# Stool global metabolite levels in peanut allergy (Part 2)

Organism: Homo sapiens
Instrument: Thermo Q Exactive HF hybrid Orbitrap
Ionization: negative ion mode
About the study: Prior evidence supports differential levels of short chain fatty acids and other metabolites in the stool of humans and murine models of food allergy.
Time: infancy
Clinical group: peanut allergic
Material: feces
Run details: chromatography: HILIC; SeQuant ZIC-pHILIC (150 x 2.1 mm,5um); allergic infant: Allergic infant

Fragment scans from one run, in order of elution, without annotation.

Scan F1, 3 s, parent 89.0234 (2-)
[
89.0235 | 100.0
71.0129 | 2.3
87.0074 | 1.9
]

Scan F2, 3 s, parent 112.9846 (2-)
[
68.9947 | 100.0
112.9846 | 10.3
]

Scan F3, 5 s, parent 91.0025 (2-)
[
74.9898 | 100.0
93.0003 | 67.6
59.0128 | 46.0
84.4261 | 12.5
96.2286 | 10.5
84.4950 | 9.7
88.3942 | 9.0
84.4209 | 8.9
84.4593 | 8.4
80.7501 | 8.2
84.5288 | 8.0
59.9661 | 8.0
77.2857 | 7.7
97.2246 | 7.6
102.2409 | 7.3
52.1650 | 7.1
86.3632 | 7.0
88.4353 | 7.0
80.8037 | 7.0
84.5073 | 6.9
107.5042 | 6.6
77.0988 | 6.6
73.9818 | 6.5
80.7142 | 6.0
57.8643 | 5.9
64.4176 | 5.9
]

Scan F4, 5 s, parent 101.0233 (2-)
[
73.0285 | 100.0
101.0235 | 96.0
59.0127 | 52.0
71.0123 | 29.2
56.9945 | 9.5
96.2253 | 9.2
107.8787 | 8.9
77.9432 | 7.3
81.2006 | 7.0
74.4376 | 6.7
64.4163 | 6.7
77.6572 | 6.4
77.7087 | 6.3
81.0311 | 5.9
97.6553 | 5.6
77.5569 | 5.5
75.9915 | 5.3
57.0333 | 5.3
77.9140 | 5.2
]

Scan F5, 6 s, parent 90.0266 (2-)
[
90.0268 | 100.0
84.7059 | 3.5
72.0161 | 2.9
107.8828 | 2.7
102.7277 | 2.6
84.7505 | 2.6
96.2311 | 2.6
54.1275 | 2.5
92.9638 | 2.5
86.3645 | 2.5
77.5410 | 2.3
77.9459 | 2.3
81.1196 | 2.3
59.5448 | 2.2
77.5022 | 2.2
58.9383 | 2.1
57.7404 | 2.1
56.6703 | 2.0
58.1424 | 2.0
]

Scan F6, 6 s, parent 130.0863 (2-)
[
130.0866 | 100.0
133.9005 | 1.6
84.9288 | 1.2
84.8757 | 0.9
77.6237 | 0.9
120.1235 | 0.9
96.2332 | 0.9
107.8840 | 0.8
77.7611 | 0.8
77.9488 | 0.8
77.5708 | 0.8
77.6576 | 0.8
89.2320 | 0.8
77.7489 | 0.7
77.6835 | 0.7
80.2376 | 0.6
]

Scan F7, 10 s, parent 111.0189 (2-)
[
111.0191 | 100.0
86.3647 | 2.1
84.1668 | 1.7
58.9374 | 1.7
54.1277 | 1.7
84.2296 | 1.6
102.1684 | 1.6
92.3232 | 1.5
88.4003 | 1.4
84.5468 | 1.3
]

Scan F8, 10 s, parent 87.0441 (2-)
[
87.0442 | 100.0
80.4490 | 2.5
96.2332 | 2.4
84.2662 | 2.3
77.0938 | 2.3
84.2007 | 2.2
92.4888 | 2.1
76.9917 | 2.0
84.1448 | 2.0
76.9012 | 2.0
101.7825 | 1.9
60.6876 | 1.9
75.4834 | 1.7
73.4545 | 1.7
73.8262 | 1.7
66.1951 | 1.5
84.2728 | 1.5
]

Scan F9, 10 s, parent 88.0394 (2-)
[
88.0394 | 100.0
84.1267 | 1.6
70.6958 | 1.5
107.8837 | 1.5
92.3286 | 1.3
77.0077 | 1.2
77.0023 | 1.2
107.0727 | 1.2
80.3648 | 1.2
50.1492 | 1.1
84.2047 | 1.0
70.6210 | 1.0
55.3220 | 1.0
84.3037 | 1.0
70.6996 | 1.0
66.8633 | 0.9
]

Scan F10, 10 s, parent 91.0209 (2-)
[
74.9898 | 100.0
93.0004 | 74.7
91.0213 | 20.3
59.0128 | 13.3
59.9662 | 10.3
75.9611 | 5.0
]

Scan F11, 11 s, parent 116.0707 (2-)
[
116.0708 | 100.0
81.2745 | 2.4
133.7094 | 2.4
77.7148 | 2.3
81.2055 | 2.3
84.9424 | 2.1
71.3718 | 2.1
77.8419 | 1.9
96.2270 | 1.8
77.7798 | 1.8
74.4398 | 1.7
121.7855 | 1.7
77.6863 | 1.7
71.3760 | 1.7
85.0243 | 1.7
74.4441 | 1.7
125.9287 | 1.7
93.2220 | 1.6
81.1402 | 1.6
85.0190 | 1.6
81.2201 | 1.5
77.7863 | 1.5
64.4150 | 1.4
72.7824 | 1.4
57.9875 | 1.3
]

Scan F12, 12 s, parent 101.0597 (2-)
[
101.0599 | 100.0
73.0284 | 28.2
56.9947 | 23.3
59.0124 | 16.8
60.9918 | 14.3
71.0126 | 6.0
77.9602 | 5.3
77.8403 | 3.7
107.8796 | 3.6
85.1477 | 3.3
78.0443 | 3.1
58.9386 | 3.0
74.7573 | 3.0
77.8963 | 3.0
78.0918 | 3.0
85.2698 | 2.9
64.4172 | 2.9
74.6287 | 2.9
109.0760 | 2.8
98.1411 | 2.7
85.2192 | 2.7
74.9558 | 2.6
71.5990 | 2.4
69.0327 | 2.4
54.5820 | 2.3
56.5065 | 2.3
62.1707 | 2.3
]

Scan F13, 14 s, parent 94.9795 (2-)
[
76.9690 | 100.0
94.9797 | 41.2
]

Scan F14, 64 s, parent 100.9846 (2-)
[
56.9947 | 100.0
60.9920 | 58.0
77.9421 | 6.9
84.0949 | 6.4
70.6960 | 6.3
76.8949 | 6.1
77.8478 | 5.9
96.2248 | 5.5
73.6991 | 5.4
58.9362 | 5.1
73.0284 | 5.1
84.1286 | 5.0
50.0856 | 4.9
67.8231 | 4.9
105.6375 | 4.9
65.1451 | 4.7
69.5696 | 4.6
73.3997 | 4.5
68.0436 | 4.5
73.5469 | 4.4
52.6843 | 4.1
]

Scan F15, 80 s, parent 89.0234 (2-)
[
89.0235 | 100.0
71.0123 | 3.6
79.5083 | 1.7
83.1835 | 1.5
83.1604 | 1.4
77.9363 | 1.4
87.0074 | 1.4
87.0752 | 1.4
96.2206 | 1.3
96.2132 | 1.3
76.0918 | 1.3
79.6246 | 1.3
95.7982 | 1.2
87.0698 | 1.2
76.2434 | 1.1
83.1783 | 1.1
83.1891 | 1.1
107.8676 | 1.1
72.9928 | 1.1
100.6452 | 1.0
76.2676 | 1.0
86.3572 | 1.0
83.2896 | 1.0
103.6188 | 1.0
91.2947 | 0.9
83.3591 | 0.9
73.2669 | 0.9
72.8825 | 0.9
]

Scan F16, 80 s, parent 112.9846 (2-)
[
68.9947 | 100.0
112.9848 | 6.1
]

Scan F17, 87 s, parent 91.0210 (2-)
[
74.9898 | 100.0
93.0004 | 64.1
91.0212 | 17.3
59.9663 | 11.2
75.9611 | 4.1
59.0126 | 2.4
]

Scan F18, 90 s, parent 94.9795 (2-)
[
76.9691 | 100.0
94.9797 | 42.7
]

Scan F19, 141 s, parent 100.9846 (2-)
[
56.9947 | 100.0
60.9920 | 54.5
83.6448 | 5.6
70.6976 | 5.5
106.3349 | 5.4
83.5435 | 5.4
83.6158 | 5.3
83.6095 | 5.2
112.1176 | 5.1
73.2150 | 4.9
106.3434 | 4.8
77.9427 | 4.5
79.6477 | 4.5
107.8798 | 4.4
70.2702 | 4.0
]

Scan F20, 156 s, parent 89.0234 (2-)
[
89.0234 | 100.0
71.0126 | 1.7
96.2327 | 1.6
58.9389 | 1.5
86.3674 | 1.4
72.8342 | 1.3
72.9974 | 1.2
82.9858 | 1.2
69.8531 | 1.2
56.4996 | 1.1
]

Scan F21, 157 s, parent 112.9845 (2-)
[
68.9947 | 100.0
112.9843 | 5.9
]

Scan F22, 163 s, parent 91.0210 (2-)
[
74.9898 | 100.0
93.0004 | 73.6
91.0212 | 19.5
59.9662 | 10.7
75.9610 | 4.3
]

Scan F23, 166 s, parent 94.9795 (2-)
[
76.9690 | 100.0
94.9796 | 40.8
]

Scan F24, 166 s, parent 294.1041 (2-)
[
294.1040 | 100.0
96.9591 | 38.5
79.9563 | 3.7
491.2482 | 3.3
95.9514 | 0.8
]

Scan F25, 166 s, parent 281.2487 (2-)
[
281.2491 | 100.0
96.9591 | 9.9
98.9545 | 1.5
79.9560 | 1.2
183.7167 | 0.6
]

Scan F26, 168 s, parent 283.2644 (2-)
[
283.2646 | 100.0
183.0119 | 5.3
107.8791 | 0.5
184.3976 | 0.5
]

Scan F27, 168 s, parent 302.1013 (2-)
[
302.1013 | 100.0
96.9591 | 42.7
79.9562 | 2.8
507.2424 | 1.5
]

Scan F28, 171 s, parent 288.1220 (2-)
[
288.1225 | 100.0
96.9592 | 39.6
79.9563 | 3.1
479.2827 | 2.0
95.9510 | 1.1
]

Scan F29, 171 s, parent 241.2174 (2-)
[
241.2176 | 100.0
79.9563 | 6.7
149.0602 | 2.3
253.2187 | 1.5
229.0173 | 0.7
]

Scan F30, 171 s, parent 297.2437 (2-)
[
183.0118 | 100.0
297.2429 | 55.4
119.0493 | 16.7
96.9591 | 8.0
79.9563 | 8.0
197.0275 | 5.8
185.1179 | 5.3
170.0044 | 2.3
]

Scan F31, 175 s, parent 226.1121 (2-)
[
226.1124 | 100.0
96.9591 | 28.8
355.2649 | 4.8
79.9563 | 2.0
311.1331 | 1.6
]

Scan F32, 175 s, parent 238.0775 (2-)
[
238.0778 | 100.0
96.9591 | 55.4
379.1959 | 6.2
79.9565 | 2.9
]

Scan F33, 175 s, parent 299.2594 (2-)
[
299.2584 | 100.0
185.0064 | 3.0
96.9587 | 1.0
]

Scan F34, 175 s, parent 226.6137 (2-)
[
226.6140 | 100.0
96.9591 | 27.4
356.2683 | 4.4
79.9564 | 2.4
98.9547 | 2.0
312.1385 | 1.2
97.9582 | 0.7
]

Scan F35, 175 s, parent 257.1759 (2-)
[
83.0492 | 100.0
81.0336 | 23.6
257.1757 | 14.7
127.0392 | 6.1
145.0496 | 4.5
79.9562 | 2.8
]

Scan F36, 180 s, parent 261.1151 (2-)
[
261.1152 | 100.0
96.9592 | 25.4
421.2069 | 2.1
99.0443 | 1.7
423.1860 | 1.5
79.9560 | 1.2
425.2706 | 1.0
]

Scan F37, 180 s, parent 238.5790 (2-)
[
238.5794 | 100.0
96.9591 | 62.0
380.1990 | 5.5
98.9549 | 3.1
79.9562 | 2.7
223.0282 | 2.2
97.9582 | 1.4
]

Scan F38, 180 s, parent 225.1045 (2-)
[
225.1046 | 100.0
96.9592 | 32.9
79.9565 | 4.1
]

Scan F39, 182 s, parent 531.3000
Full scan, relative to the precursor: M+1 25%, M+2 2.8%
[
531.3006 | 100.0
96.9591 | 52.3
79.9563 | 7.6
95.9513 | 1.1
]

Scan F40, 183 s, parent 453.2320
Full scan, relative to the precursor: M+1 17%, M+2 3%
[
453.2325 | 100.0
96.9592 | 65.6
79.9564 | 4.6
]

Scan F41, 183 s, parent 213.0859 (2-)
[
79.9564 | 100.0
213.0858 | 90.8
346.2156 | 31.2
163.0762 | 24.3
183.1386 | 7.6
96.9588 | 4.6
95.9511 | 3.4
189.0912 | 3.3
]

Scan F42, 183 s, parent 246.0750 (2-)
[
246.0752 | 100.0
96.9592 | 30.9
79.9563 | 12.1
80.9641 | 3.6
395.1904 | 2.5
]

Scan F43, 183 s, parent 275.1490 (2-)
[
275.1496 | 100.0
96.9591 | 8.8
95.9512 | 3.1
79.9561 | 1.2
300.3286 | 1.1
506.3065 | 1.0
155.6521 | 0.5
]

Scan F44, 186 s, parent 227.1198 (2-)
[
227.1194 | 100.0
96.9592 | 18.0
98.9550 | 4.9
357.2787 | 1.8
93.0336 | 1.7
313.1506 | 1.7
79.9563 | 1.4
121.0289 | 1.3
98.9628 | 0.9
355.2628 | 0.9
86.0598 | 0.7
95.9510 | 0.6
299.1295 | 0.5
81.9519 | 0.5
]

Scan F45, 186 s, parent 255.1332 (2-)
[
255.1335 | 100.0
96.9591 | 18.1
79.9563 | 2.6
95.9512 | 1.5
413.3058 | 1.2
205.0887 | 1.2
74.0234 | 0.8
300.3772 | 0.8
]

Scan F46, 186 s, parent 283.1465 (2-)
[
283.1467 | 100.0
96.9592 | 5.0
95.9514 | 2.3
79.9565 | 1.5
522.2994 | 1.2
303.1288 | 0.8
300.3779 | 0.7
]

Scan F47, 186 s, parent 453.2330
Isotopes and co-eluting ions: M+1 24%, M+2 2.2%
[
453.2326 | 100.0
96.9592 | 68.7
79.9564 | 5.2
]

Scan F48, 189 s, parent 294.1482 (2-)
[
294.1474 | 100.0
255.1507 | 72.1
124.0759 | 47.8
287.1407 | 47.8
289.1564 | 42.2
257.1663 | 32.5
120.0810 | 19.8
420.2293 | 17.7
96.9592 | 15.5
376.2405 | 12.7
245.1661 | 6.6
241.1343 | 6.6
95.0363 | 6.1
215.1186 | 5.5
243.1492 | 4.8
59.0126 | 4.3
256.1535 | 4.1
464.2173 | 3.8
94.0651 | 2.3
79.9560 | 2.3
290.1575 | 2.2
122.0964 | 2.0
123.0677 | 2.0
225.6058 | 1.9
97.0156 | 1.9
164.0708 | 1.8
166.0876 | 1.8
421.2334 | 1.7
]

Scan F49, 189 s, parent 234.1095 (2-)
[
234.1094 | 100.0
96.9591 | 25.0
409.2057 | 3.9
79.9564 | 3.9
59.0128 | 2.8
98.9544 | 2.4
300.3742 | 2.3
371.2560 | 2.1
95.9513 | 0.9
369.2477 | 0.9
327.1277 | 0.8
107.8668 | 0.8
77.9341 | 0.7
210.4754 | 0.6
83.1592 | 0.6
58.9300 | 0.6
91.0768 | 0.5
221.1625 | 0.5
]

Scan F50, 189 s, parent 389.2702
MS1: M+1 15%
[
389.2706 | 100.0
]

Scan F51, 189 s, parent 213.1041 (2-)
[
79.9564 | 100.0
213.1050 | 37.6
96.9592 | 30.0
95.9513 | 27.2
346.2155 | 26.5
367.1955 | 18.8
163.0760 | 18.8
382.2195 | 16.7
273.1174 | 15.0
287.1321 | 11.0
301.1500 | 8.3
183.1388 | 6.5
219.0705 | 4.8
347.2190 | 4.4
300.1403 | 2.7
286.1239 | 2.4
91.0125 | 2.2
82.9283 | 2.1
]
